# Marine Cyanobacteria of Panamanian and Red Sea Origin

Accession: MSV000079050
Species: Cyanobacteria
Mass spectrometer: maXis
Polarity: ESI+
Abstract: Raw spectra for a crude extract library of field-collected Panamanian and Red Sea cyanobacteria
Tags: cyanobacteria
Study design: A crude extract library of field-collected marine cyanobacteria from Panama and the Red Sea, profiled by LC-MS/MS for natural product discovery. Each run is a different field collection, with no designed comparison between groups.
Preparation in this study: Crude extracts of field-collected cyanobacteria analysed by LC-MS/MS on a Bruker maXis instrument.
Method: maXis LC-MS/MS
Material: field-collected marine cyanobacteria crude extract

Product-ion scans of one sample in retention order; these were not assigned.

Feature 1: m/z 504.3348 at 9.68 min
main peaks [> 15 %]: m/z 504.3282; 502.3168; 223.1449; 197.0832; 179.0724
other peaks [≤ 15 %]: m/z 501.3619; 426.2973; 341.2123; 335.2750; 335.1481; 223.1812; 206.1145; 205.1314; 180.0724; 165.0937; 162.1276; 151.0750; 133.0659

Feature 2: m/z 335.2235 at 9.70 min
main peaks [> 15 %]: m/z 335.2192
other peaks [≤ 15 %]: m/z 333.2740; 333.1569; 277.2230; 224.1340; 224.0918; 223.0913; 168.0304; 149.0236; 145.1083; 121.0986; 91.0563

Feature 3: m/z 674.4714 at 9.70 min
main peaks [> 15 %]: m/z 670.4012; 546.3160; 545.3099; 528.3031; 527.3021; 489.2483; 416.1720; 415.1748; 348.1885; 324.1875; 323.1863; 268.1265; 267.1246; 219.1756; 163.1115
other peaks [≤ 15 %]: m/z 379.2525; 335.2143; 233.1029

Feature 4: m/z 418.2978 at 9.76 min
main peaks [> 15 %]: m/z 416.2743; 309.1321; 228.1354; 227.1256; 171.0647; 153.0546; 135.0448; 125.0592
other peaks [≤ 15 %]: m/z 359.3030; 339.2411; 319.1987; 293.1667; 257.1332; 249.1073; 245.9485; 173.0670; 154.0564; 107.0494

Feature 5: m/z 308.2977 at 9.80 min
main peaks [> 15 %]: m/z 308.2955
other peaks [≤ 15 %]: m/z 251.2335; 240.2325; 238.2165; 233.2355; 224.2046; 212.1993; 210.1817; 198.1882; 170.1553; 156.1381; 142.1230; 139.9908; 135.1144; 114.0927; 109.0987; 93.0709; 91.0225

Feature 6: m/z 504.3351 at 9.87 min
main peaks [> 15 %]: m/z 504.3309; 502.3124
other peaks [≤ 15 %]: m/z 462.7192; 444.3085; 400.9961; 392.2016; 332.1823; 302.2303; 254.1434; 236.1322; 209.1480; 191.1207; 190.1198; 183.0664; 179.0677; 173.1015; 163.1126; 148.1155

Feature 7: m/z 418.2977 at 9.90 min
main peaks [> 15 %]: m/z 418.2927; 416.2777
other peaks [≤ 15 %]: m/z 363.2464; 341.0801; 306.1658; 227.1311; 171.0635; 153.0596; 133.1466; 127.0705; 97.0651

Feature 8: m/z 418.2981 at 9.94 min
main peaks [> 15 %]: m/z 418.2931
other peaks [≤ 15 %]: m/z 416.2790; 375.2699; 307.1663; 306.1668; 284.0054; 275.1008; 252.1287; 229.1117; 171.0663; 157.1003; 149.0276; 107.0820

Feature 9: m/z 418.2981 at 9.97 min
main peaks [> 15 %]: m/z 418.2939
other peaks [≤ 15 %]: m/z 416.2794; 323.9355; 306.1638; 275.1027; 254.1284; 235.1388; 234.1080; 149.0294

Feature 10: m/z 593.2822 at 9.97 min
main peaks [> 15 %]: m/z 593.2767; 591.3637; 591.2639; 590.3687; 533.2546
other peaks [≤ 15 %]: m/z 534.2576; 531.2352; 530.3409; 505.2197; 470.3253; 461.2290; 460.2240; 447.2177; 434.2491; 359.2095; 262.1399; 234.1534; 189.1313

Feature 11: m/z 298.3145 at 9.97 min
main peaks [> 15 %]: m/z 298.3102; 228.2329
other peaks [≤ 15 %]: m/z 275.2517; 258.2628; 257.2465; 242.2419; 239.2346; 229.2392; 135.1154; 122.0733; 88.0762

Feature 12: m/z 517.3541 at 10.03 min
main peaks [> 15 %]: m/z 515.3550; 404.1997; 345.1909; 301.2265; 292.1911; 288.1214; 266.1302; 247.1010; 220.1347; 213.2207; 213.0759; 207.1363; 202.1211; 195.0639; 185.0816; 174.1258; 159.1196; 157.0365

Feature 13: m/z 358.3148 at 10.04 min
main peaks [> 15 %]: m/z 358.3107; 105.0684
other peaks [≤ 15 %]: m/z 356.3049; 312.2355; 287.2424; 261.1766; 190.1257; 169.1962; 159.1170; 149.1367; 148.0809; 132.1594; 123.0994; 122.1007; 103.0556

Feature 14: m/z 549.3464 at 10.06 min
main peaks [> 15 %]: m/z 549.3408
other peaks [≤ 15 %]: m/z 547.3746; 546.3771; 489.3202; 438.2073; 437.2170; 419.1962; 377.1917; 313.2028; 276.2172; 276.1578; 265.0649; 226.0785; 225.0793; 217.1228; 207.0647; 189.1626; 179.0692

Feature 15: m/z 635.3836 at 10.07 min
main peaks [> 15 %]: m/z 635.3768; 633.4129; 632.4108; 463.2311; 313.2065
other peaks [≤ 15 %]: m/z 576.3663; 575.3522; 569.4473; 551.4316; 396.1956; 351.1098; 331.2168; 321.3457; 315.2394; 269.1010; 251.0942; 207.1043; 140.1077

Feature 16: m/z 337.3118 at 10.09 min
main peaks [> 15 %]: m/z 337.3079
other peaks [≤ 15 %]: m/z 335.2887; 335.2278; 331.2220; 314.2104; 313.2030; 297.3172; 295.1895; 294.2318; 257.2454; 241.2642; 200.2110; 183.2065; 177.0991; 171.1740; 157.1264; 109.0964; 97.1050

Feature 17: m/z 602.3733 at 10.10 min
main peaks [> 15 %]: m/z 599.3994; 544.4000; 543.3692; 542.3514; 482.3229; 437.3317; 409.2715; 369.1798; 366.2272; 293.1600; 287.1279; 247.1434; 246.1516; 228.1389; 209.1565; 179.1107; 107.0878; 81.9570

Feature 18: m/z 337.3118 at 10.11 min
main peaks [> 15 %]: m/z 337.3078
other peaks [≤ 15 %]: m/z 335.2928; 335.2194; 335.1416; 331.2105; 313.2029; 307.1529; 297.3146; 295.1962; 294.7283; 294.2292; 257.2474; 195.2032; 157.1604; 151.1172; 147.1174; 112.1179; 111.1192

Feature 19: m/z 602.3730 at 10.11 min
main peaks [> 15 %]: m/z 602.3656; 542.3421; 246.1502; 228.1395
other peaks [≤ 15 %]: m/z 544.3868; 482.3206; 430.2209; 426.2502; 405.3328; 366.2274; 292.1529; 280.1280; 275.1434; 274.1453; 247.1523; 234.1943; 151.1099; 140.1085

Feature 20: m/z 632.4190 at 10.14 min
main peaks [> 15 %]: m/z 632.4123; 630.3994; 575.3565; 572.3903; 551.4327; 463.2307; 381.2245; 313.2039; 297.3125; 295.1946; 269.1024; 251.0884; 233.0779; 205.0872
other peaks [≤ 15 %]: m/z 577.3867; 569.4371; 291.0868; 140.1055

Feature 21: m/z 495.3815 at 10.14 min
main peaks [> 15 %]: m/z 322.2011; 267.1419; 266.1365; 248.1271; 202.1226; 175.1100
other peaks [≤ 15 %]: m/z 378.2640; 327.2253; 323.2131; 281.1860; 230.1172; 225.1252; 220.1318; 193.1226; 174.1292; 163.1156; 147.1157; 145.0973

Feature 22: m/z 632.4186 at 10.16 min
main peaks [> 15 %]: m/z 632.4125; 630.3989; 629.4325; 575.3550; 572.3945; 551.4320; 463.2313; 460.2633; 403.2029; 331.2159; 297.3163; 269.1005; 251.0905
other peaks [≤ 15 %]: m/z 387.1548; 351.0982; 313.2061; 301.2068; 295.2031

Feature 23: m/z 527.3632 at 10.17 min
main peaks [> 15 %]: m/z 243.0856; 226.0783; 225.0766; 207.0636; 197.0788; 179.0691; 161.0592; 151.0746
other peaks [≤ 15 %]: m/z 525.2809; 355.2100; 337.1968; 264.1234; 244.0863; 208.0686; 189.0572; 133.0649; 109.0665; 91.0542

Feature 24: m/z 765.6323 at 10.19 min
main peaks [> 15 %]: m/z 408.3218; 359.3144; 358.3106
other peaks [≤ 15 %]: m/z 763.5161; 743.3999; 500.3942; 415.1087; 413.2767; 409.3257; 406.3132; 381.2937; 380.2926; 360.3187; 250.1745; 221.1781; 204.1393; 122.0946; 105.0706

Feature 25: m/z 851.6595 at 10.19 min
main peaks [> 15 %]: m/z 359.3126; 358.3103
other peaks [≤ 15 %]: m/z 551.4402; 537.3883; 497.3024; 495.3793; 463.3020; 434.3290; 380.2949; 360.3199; 331.2124; 322.1980; 266.1402; 249.1294; 248.1285; 202.1251; 122.0965; 105.0707

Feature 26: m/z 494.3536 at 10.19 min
main peaks [> 15 %]: m/z 322.2010; 267.1417; 266.1376; 249.1290; 248.1278; 203.1240; 202.1214; 175.1118
other peaks [≤ 15 %]: m/z 378.2640; 221.1384; 221.1151; 220.1337; 197.1316; 174.1274; 147.1131; 121.0660; 109.0677; 105.0664

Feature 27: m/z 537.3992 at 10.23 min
main peaks [> 15 %]: m/z 537.3942; 535.3201; 535.2687; 534.2586; 265.2528; 257.2476
other peaks [≤ 15 %]: m/z 535.3950; 517.2536; 503.4868; 475.2127; 435.2380; 428.3119; 283.2639; 264.1240; 247.2434; 239.2376; 209.1910; 157.1214

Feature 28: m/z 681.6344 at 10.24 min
main peaks [> 15 %]: m/z 359.3136; 358.3108; 324.3269
other peaks [≤ 15 %]: m/z 679.4648; 621.4368; 606.4108; 380.2843; 351.2384; 346.3046; 339.2297; 325.3313; 321.2030; 256.2570; 198.1874; 182.2008; 155.0764; 148.0789; 122.0943

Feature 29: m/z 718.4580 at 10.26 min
main peaks [> 15 %]: m/z 718.4480; 716.4323; 546.3073; 358.3052
other peaks [≤ 15 %]: m/z 715.4417; 703.5400; 659.4341; 658.4299; 604.3112; 547.3046; 544.3005; 486.2831; 437.3038; 381.2940; 380.2903; 334.1637; 295.1159; 279.1698

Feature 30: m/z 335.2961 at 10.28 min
main peaks [> 15 %]: m/z 335.2919; 333.2787; 177.1637; 121.1014
other peaks [≤ 15 %]: m/z 310.3090; 298.2579; 297.2580; 221.1536; 213.1644; 207.2051; 206.1929; 191.1806; 149.1322; 135.1175; 133.1007; 119.0842; 109.1007; 95.0846

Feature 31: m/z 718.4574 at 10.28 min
main peaks [> 15 %]: m/z 718.4482; 716.4430; 659.4263; 658.4263; 546.3052; 486.2827; 437.3063
other peaks [≤ 15 %]: m/z 715.4505; 656.4127; 599.3996; 547.3130; 489.2468; 487.2892; 434.1724; 358.3105; 334.1622; 319.2064; 306.2505

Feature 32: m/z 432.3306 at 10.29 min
main peaks [> 15 %]: m/z 430.3054; 429.3027; 105.0699
other peaks [≤ 15 %]: m/z 429.3702; 411.3300; 321.2064; 283.2598; 273.0793; 269.2294; 201.1692; 161.1277; 149.1384; 149.0188; 145.0976; 140.0566; 133.0984; 123.0839; 103.0656

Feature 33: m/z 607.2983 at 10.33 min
main peaks [> 15 %]: m/z 607.2932; 535.2637; 533.2567; 327.2262; 324.3251
other peaks [≤ 15 %]: m/z 605.3978; 604.4078; 534.2549; 461.2307; 435.2831; 339.2258; 328.2321; 325.3294; 321.2071; 308.1484; 306.1400; 277.1573; 234.1549

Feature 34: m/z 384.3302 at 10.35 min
main peaks [> 15 %]: m/z 384.3253; 105.0692
other peaks [≤ 15 %]: m/z 382.2997; 381.2937; 359.1896; 343.1765; 342.1750; 341.1758; 339.1649; 314.2495; 289.2352; 246.1868; 191.0086; 187.0137; 148.0742; 123.0975; 122.0960; 106.0754

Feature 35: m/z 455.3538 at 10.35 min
main peaks [> 15 %]: m/z 455.3487
other peaks [≤ 15 %]: m/z 453.4128; 453.3367; 453.2915; 453.2246; 421.3999; 414.2692; 376.2091; 359.3099; 358.3091; 283.1920; 272.1038; 242.1639; 211.0959; 171.0818; 165.0591; 135.1170; 121.1016

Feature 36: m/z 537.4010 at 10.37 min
main peaks [> 15 %]: m/z 537.3932; 535.2706; 507.2752
other peaks [≤ 15 %]: m/z 535.0759; 534.3809; 517.2545; 506.2352; 448.2231; 447.2128; 436.2573; 435.2579; 433.1941; 294.1366; 282.3058; 276.1227; 265.2506; 204.1401; 203.1178

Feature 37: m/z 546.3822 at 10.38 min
main peaks [> 15 %]: m/z 546.3765; 544.3606
other peaks [≤ 15 %]: m/z 544.4955; 543.3730; 489.3081; 467.3453; 435.2551; 378.2199; 377.1989; 355.2096; 307.1057; 253.1498; 243.0875; 225.0768; 195.1004; 161.1557; 148.1153; 133.1123

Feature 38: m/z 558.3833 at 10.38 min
main peaks [> 15 %]: m/z 556.3965; 556.3364; 555.4108; 555.3587; 463.3471; 450.2166; 446.2536; 428.2340; 373.9759; 333.2063; 251.1206; 205.1550; 196.1324; 159.0870; 151.0707; 122.1020

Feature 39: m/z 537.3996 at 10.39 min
main peaks [> 15 %]: m/z 537.3944; 535.3257; 535.2719; 257.2428
other peaks [≤ 15 %]: m/z 521.3807; 507.2756; 496.2941; 447.2164; 302.1476; 294.1381; 279.0829; 276.1266; 265.2547; 255.2397; 204.1395; 169.0878; 160.0821; 140.1027

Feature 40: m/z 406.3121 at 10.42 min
main peaks [> 15 %]: m/z 406.3090
other peaks [≤ 15 %]: m/z 404.3375; 404.2762; 339.2164; 287.2348; 270.1865; 269.2267; 245.2273; 203.1737; 201.1608; 186.1169; 185.1333; 147.1183; 135.1160; 123.1183; 123.0786; 107.0837; 105.0660

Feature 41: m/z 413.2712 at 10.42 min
main peaks [> 15 %]: m/z 413.2657
other peaks [≤ 15 %]: m/z 411.3241; 312.3217; 310.2767; 301.1497; 213.1678; 201.1608; 179.1414; 161.1310; 149.1324; 147.1192; 143.0855; 137.1350; 133.1020; 121.1038; 121.0692; 95.0847; 93.0679

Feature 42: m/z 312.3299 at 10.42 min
main peaks [> 15 %]: m/z 312.3268; 242.2491
other peaks [≤ 15 %]: m/z 310.3129; 271.2679; 243.2502; 228.2321; 195.1086

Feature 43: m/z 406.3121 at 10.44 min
main peaks [> 15 %]: m/z 406.3095
other peaks [≤ 15 %]: m/z 404.3037; 295.1519; 277.1769; 271.2456; 269.2253; 259.2393; 190.1321; 175.1616; 147.1198; 135.1183; 133.1064

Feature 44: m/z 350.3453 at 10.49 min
main peaks [> 15 %]: m/z 350.3412
other peaks [≤ 15 %]: m/z 348.3197; 348.2234; 292.2688; 238.2183; 227.1384; 209.1393; 172.1277; 171.1550; 170.1547; 157.1011; 156.1357; 156.0990; 145.0987; 135.1130; 131.0893; 119.0852; 95.0856

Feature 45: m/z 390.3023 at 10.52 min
main peaks [> 15 %]: m/z 388.3205; 388.2612; 375.3013; 269.1697; 229.1242; 168.0420; 167.0296; 150.0240; 149.1329; 149.0213

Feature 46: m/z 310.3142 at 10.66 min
main peaks [> 15 %]: m/z 310.3100; 256.2645
other peaks [≤ 15 %]: m/z 271.2628; 268.2979; 257.2671; 253.2484; 179.1809; 156.1377; 142.1244; 137.1324; 128.1037; 123.1183; 116.1081; 111.0800; 109.1038; 102.0939; 100.0750; 97.0995

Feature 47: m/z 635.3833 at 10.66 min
main peaks [> 15 %]: m/z 635.3757; 632.4396; 463.2292; 251.0885
other peaks [≤ 15 %]: m/z 633.4145; 633.1397; 632.3569; 577.3759; 576.3773; 575.3571; 519.2784; 450.2717; 324.3295; 320.1493; 269.1029; 211.0927; 205.0871; 177.0872

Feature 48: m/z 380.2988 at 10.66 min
main peaks [> 15 %]: m/z 380.2955; 378.2841; 189.1634; 177.1619
other peaks [≤ 15 %]: m/z 378.1874; 364.3376; 363.3278; 339.0824; 271.1832; 261.2251; 259.2356; 192.1366; 178.1628; 176.1052; 133.1021; 125.1340; 107.0841; 97.1034

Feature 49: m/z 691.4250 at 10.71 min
main peaks [> 15 %]: m/z 691.4169; 381.2884; 310.3131
other peaks [≤ 15 %]: m/z 689.5148; 689.4125; 688.3228; 542.4150; 514.4938; 458.3158; 408.2394; 385.2307; 380.2970; 375.2071; 374.2117; 351.2845; 311.3083; 239.0467; 186.1228

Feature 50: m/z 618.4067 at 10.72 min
main peaks [> 15 %]: m/z 618.4101; 616.4224; 615.5452; 615.4309; 605.2753; 573.2405; 545.2557; 503.2408; 421.2510; 359.2219; 320.1603; 312.3221; 310.3132; 278.2975; 211.1001; 195.1055; 143.0907; 131.0828

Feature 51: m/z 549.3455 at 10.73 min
main peaks [> 15 %]: m/z 549.3419
other peaks [≤ 15 %]: m/z 547.4761; 547.3319; 437.2149; 381.1473; 357.2367; 283.2602; 267.0872; 264.1587; 251.0910; 225.0782; 207.0605; 205.0820; 189.0564; 186.0885; 185.0820; 179.0690; 161.0618

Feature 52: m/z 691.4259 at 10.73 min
main peaks [> 15 %]: m/z 691.4199
other peaks [≤ 15 %]: m/z 689.5233; 689.4628; 689.1178; 590.4904; 490.3266; 381.2393; 297.2418; 219.1750; 179.1724; 165.1288; 158.1378; 146.1231; 144.1035

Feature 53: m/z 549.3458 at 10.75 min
main peaks [> 15 %]: m/z 549.3394; 225.0749
other peaks [≤ 15 %]: m/z 490.3288; 489.3147; 437.2152; 378.1953; 377.1940; 226.0803; 207.0644; 197.0826; 185.0821; 180.0694; 179.0694; 163.0762; 161.0597; 151.0736; 148.0466; 133.0631

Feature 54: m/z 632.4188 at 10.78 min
main peaks [> 15 %]: m/z 632.4145; 630.4042; 629.4243; 519.2927; 463.2259; 381.2284; 325.1647; 269.1024; 251.0935; 234.1510; 233.0819; 223.0975; 205.0858; 177.0911
other peaks [≤ 15 %]: m/z 497.3063; 224.0996; 215.0645; 209.0767

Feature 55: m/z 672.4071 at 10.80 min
main peaks [> 15 %]: m/z 672.4000; 398.1909; 397.1941; 396.1923
other peaks [≤ 15 %]: m/z 615.3781; 598.3691; 399.1913; 380.1793; 378.1816; 365.1712; 324.1435; 318.1702; 236.1268; 224.0827; 216.9829; 161.0194; 121.0994; 118.1243

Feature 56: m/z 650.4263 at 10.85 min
main peaks [> 15 %]: m/z 650.4178; 392.2159; 377.2080; 376.2085; 375.2073; 374.2093; 356.1948; 190.1425; 172.1337; 158.1170; 140.1059
other peaks [≤ 15 %]: m/z 647.4407; 394.2184; 342.1751; 320.2282; 149.0960; 141.1126; 98.0579

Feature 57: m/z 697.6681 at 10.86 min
main peaks [> 15 %]: m/z 361.3286; 360.3250; 338.3419
other peaks [≤ 15 %]: m/z 695.3962; 651.4150; 464.3031; 408.2350; 398.1412; 395.1784; 362.3356; 339.3454; 337.4096; 334.1619; 191.1259; 161.1327; 122.0952; 114.0932; 105.0693

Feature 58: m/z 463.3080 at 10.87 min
main peaks [> 15 %]: m/z 463.3019
other peaks [≤ 15 %]: m/z 461.3991; 461.3182; 446.3749; 362.3357; 361.3285; 360.3258; 351.1718; 299.0538; 227.2153; 225.0746; 177.9678; 165.0592; 153.0225; 135.1181; 123.0971; 106.0712; 105.0685

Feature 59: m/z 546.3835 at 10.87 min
main peaks [> 15 %]: m/z 546.3757; 544.3572; 543.3897; 489.3195; 483.3875; 432.2304; 377.1916; 355.2127; 245.1036; 225.0759; 207.0657; 197.0821; 189.0549; 179.0708; 163.0773; 161.0590; 139.0767; 134.0706

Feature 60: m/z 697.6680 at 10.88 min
main peaks [> 15 %]: m/z 361.3261; 360.3236; 338.3417
other peaks [≤ 15 %]: m/z 409.2458; 408.2346; 382.3015; 374.2083; 362.3277; 339.3464; 282.2793; 259.7995; 242.1485; 198.1845; 179.1424; 151.0715; 122.0965; 106.0759; 105.0704

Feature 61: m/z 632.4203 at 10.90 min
main peaks [> 15 %]: m/z 632.4163; 629.4185; 573.3948; 460.2649; 308.1451; 251.0916; 205.0861
other peaks [≤ 15 %]: m/z 630.3994; 572.3914; 461.2789; 290.1376; 288.1240; 244.1351; 234.1489; 233.0773; 218.9843; 216.1393; 211.1014

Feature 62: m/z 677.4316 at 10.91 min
main peaks [> 15 %]: m/z 677.4288; 675.4380; 674.3928; 311.2929
other peaks [≤ 15 %]: m/z 675.4105; 657.4519; 617.3970; 566.3174; 565.2926; 491.2220; 465.2381; 399.1920; 398.1870; 392.2115; 382.3087; 360.3258; 265.1469; 198.1989

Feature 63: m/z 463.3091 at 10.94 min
main peaks [> 15 %]: m/z 463.3043
other peaks [≤ 15 %]: m/z 461.3434; 454.9109; 418.3040; 391.3181; 361.3307; 353.1923; 352.1812; 351.1775; 295.1125; 254.9568; 214.1389; 192.8624; 157.0518; 141.0556; 122.0968; 113.0584; 105.0701

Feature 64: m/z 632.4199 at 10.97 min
main peaks [> 15 %]: m/z 632.4130; 630.4046; 629.4171; 619.2952; 559.2701; 293.1693
other peaks [≤ 15 %]: m/z 587.2614; 573.3994; 572.3970; 545.2509; 503.2371; 499.2128; 460.2643; 290.1371; 266.1367; 234.1473; 216.1447; 211.0983

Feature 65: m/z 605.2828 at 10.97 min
main peaks [> 15 %]: m/z 605.2757; 545.2538; 487.2464
other peaks [≤ 15 %]: m/z 603.4103; 602.4670; 547.4179; 547.2650; 546.2609; 532.2512; 517.2646; 503.2427; 488.2544; 473.2332; 458.2443; 391.2079; 223.1508; 217.1616; 140.1132

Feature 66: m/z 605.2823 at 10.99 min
main peaks [> 15 %]: m/z 605.2787; 548.2750; 547.2704; 545.2564
other peaks [≤ 15 %]: m/z 603.4045; 575.2639; 573.2481; 549.2754; 546.2645; 515.2422; 505.2227; 488.2533; 487.2520; 473.2367; 461.2327; 460.2253; 459.2196; 431.1785

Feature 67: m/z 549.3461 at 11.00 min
main peaks [> 15 %]: m/z 549.3403; 547.3788; 546.3798
other peaks [≤ 15 %]: m/z 547.4744; 547.2650; 437.2246; 434.2505; 377.1947; 333.1717; 323.2315; 273.2345; 264.2042; 183.0674; 165.0549; 164.0852; 163.0728; 161.1342; 137.0583

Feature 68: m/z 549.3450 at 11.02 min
main peaks [> 15 %]: m/z 549.3403; 547.3795; 546.3809; 183.0656; 165.0901; 165.0521
other peaks [≤ 15 %]: m/z 547.5029; 511.2626; 475.2248; 437.2076; 435.2549; 434.2467; 255.0776; 250.1435; 188.1139; 161.0599; 147.0428; 133.1055

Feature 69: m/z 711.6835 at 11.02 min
main peaks [> 15 %]: m/z 387.3461; 386.3432; 327.3457; 326.3417
other peaks [≤ 15 %]: m/z 476.2964; 388.3462; 283.1688; 274.2163; 204.1309; 122.0973; 105.0708

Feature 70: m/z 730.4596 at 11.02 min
main peaks [> 15 %]: m/z 730.4507; 671.4647; 671.4222; 408.3241; 346.1659; 301.1586; 227.1487
other peaks [≤ 15 %]: m/z 727.5060; 672.4349; 670.4335; 649.4684; 500.2914; 499.2997; 329.1506; 307.1715; 260.1650; 254.1499; 169.1680

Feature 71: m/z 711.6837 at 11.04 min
main peaks [> 15 %]: m/z 387.3449; 386.3413; 327.3448; 326.3412
other peaks [≤ 15 %]: m/z 421.2543; 388.3445; 366.1957; 328.3501; 256.2614; 254.1505; 148.0754; 123.0972; 122.0957; 106.0735; 105.0679

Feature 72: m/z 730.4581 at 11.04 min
main peaks [> 15 %]: m/z 730.4478; 672.4415; 671.4341; 670.4270; 408.3208; 306.1707; 300.1607; 272.1606; 260.1679
other peaks [≤ 15 %]: m/z 673.4398; 618.3121; 610.4075; 560.3207; 366.1886; 364.1695; 356.2089; 346.1653; 282.1453

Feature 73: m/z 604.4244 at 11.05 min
main peaks [> 15 %]: m/z 548.2731; 547.2709
other peaks [≤ 15 %]: m/z 579.2962; 578.2504; 575.2638; 549.2742; 520.2467; 519.2386; 505.2224; 492.2516; 487.2503; 473.2322; 462.2375; 461.2334; 460.2253; 459.2163; 447.2167; 431.1860

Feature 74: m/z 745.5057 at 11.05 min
main peaks [> 15 %]: m/z 742.5090; 741.5256; 685.4737; 663.4847; 625.4694; 573.3444; 552.3771; 551.3682; 491.3478; 415.1718; 389.2733; 386.3479; 379.2188; 360.3261; 331.2277; 324.1135; 278.1623; 244.1675
